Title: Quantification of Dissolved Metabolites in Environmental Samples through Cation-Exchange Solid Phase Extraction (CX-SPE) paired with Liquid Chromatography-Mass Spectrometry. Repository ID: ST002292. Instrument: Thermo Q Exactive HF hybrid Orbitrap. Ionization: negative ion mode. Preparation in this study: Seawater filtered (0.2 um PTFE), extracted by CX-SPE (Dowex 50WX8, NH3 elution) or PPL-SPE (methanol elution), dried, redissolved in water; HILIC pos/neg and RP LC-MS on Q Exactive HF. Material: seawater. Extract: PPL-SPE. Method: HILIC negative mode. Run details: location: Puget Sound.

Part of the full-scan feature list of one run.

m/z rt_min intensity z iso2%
216.898 7.92 5.2e5 - -
303.681 7.92 5.0e5 - -
218.896 7.94 1.0e6 - -
182.824 7.94 7.1e5 - -
356.876 7.94 6.4e5 - -
358.874 7.94 6.3e5 - -
292.005 7.94 4.2e5 - -
301.889 7.94 4.1e5 - -
107.035 7.96 1.0e6 - -
301.683 7.96 3.9e5 - -
80.916 7.97 7.3e7 - -
78.918 7.97 6.2e7 - -
140.918 7.99 3.8e6 1 105
220.894 7.99 5.7e5 - -
290.007 7.99 4.4e5 - -
303.887 7.99 4.1e5 - -
180.826 7.99 4.1e5 - -
160.842 7.99 4.0e5 - -
61.987 8.02 5.2e6 - -
107.035 8.02 3.5e6 1 -
132.056 8.02 1.5e6 - -
121.051 8.02 1.4e6 - -
82.040 8.02 1.3e6 - -
145.051 8.02 1.2e6 - -
66.009 8.02 7.2e5 - -
148.051 8.02 6.2e5 - -
131.035 8.02 6.1e5 - -
163.062 8.02 5.8e5 - -
122.035 8.02 4.6e5 - -
254.882 8.08 1.4e6 - -
252.884 8.10 1.2e6 - -
330.862 8.10 5.2e5 1 106
61.987 8.12 1.7e6 - -
61.987 8.21 2.0e6 - -
139.006 8.24 3.9e5 - -
170.996 8.34 4.5e5 - -
139.006 8.38 4.0e5 - -
91.029 8.45 9.8e5 - -
145.051 8.45 8.1e5 - -
154.947 8.52 1.2e6 - -
96.976 8.57 9.7e5 - -
172.957 8.60 2.7e6 - -
61.987 8.66 2.5e6 - -
171.066 8.89 6.3e5 1 -
167.836 8.97 3.6e5 - -
169.833 9.00 4.5e5 - -
187.097 9.01 5.3e5 1 -
61.987 9.11 4.8e6 - -
197.808 9.11 4.6e6 - -
107.035 9.11 4.5e6 1 -
132.056 9.11 2.6e6 1 -
121.051 9.11 2.2e6 - -
80.916 9.11 1.8e6 - -
78.918 9.11 1.5e6 - -
145.051 9.11 1.4e6 1 -
171.067 9.11 1.1e6 - -
133.051 9.11 1.1e6 - -
82.040 9.11 1.0e6 - -
131.035 9.11 9.9e5 - -
148.051 9.11 9.0e5 - -
118.040 9.11 8.9e5 - -
159.067 9.11 8.7e5 - -
120.056 9.11 8.4e5 - -
163.062 9.11 8.4e5 - -
136.051 9.11 8.4e5 - -
130.040 9.11 7.9e5 - -
157.051 9.11 7.8e5 - -
132.867 9.11 7.0e5 - -
66.009 9.11 7.0e5 - -
173.083 9.11 6.8e5 - -
147.067 9.11 6.7e5 - -
122.035 9.11 6.3e5 - -
150.066 9.11 5.9e5 - -
179.057 9.11 5.6e5 - -
175.062 9.11 5.6e5 - -
186.078 9.11 5.2e5 - -
134.864 9.11 5.0e5 - -
198.078 9.11 4.9e5 - -
200.094 9.11 4.9e5 - -
189.078 9.11 4.8e5 - -
202.073 9.11 4.6e5 - -
172.062 9.11 4.6e5 - -
135.067 9.11 4.6e5 - -
90.009 9.11 4.0e5 - -
144.056 9.11 3.8e5 - -
162.067 9.11 3.7e5 - -
216.089 9.11 3.6e5 - -
225.089 9.11 3.5e5 - -
108.019 9.11 3.5e5 - -
246.057 9.12 3.9e6 1 37
196.065 9.12 1.3e6 1 -
95.024 9.12 3.5e5 - -
257.939 9.15 3.8e5 - -
134.894 9.17 4.0e5 - -
96.969 9.18 1.4e6 - -
209.934 9.18 4.2e5 - -
94.924 9.20 1.4e6 - -
98.966 9.20 6.2e5 - -
70.945 9.20 4.5e5 - -
330.919 9.20 4.5e5 1 41
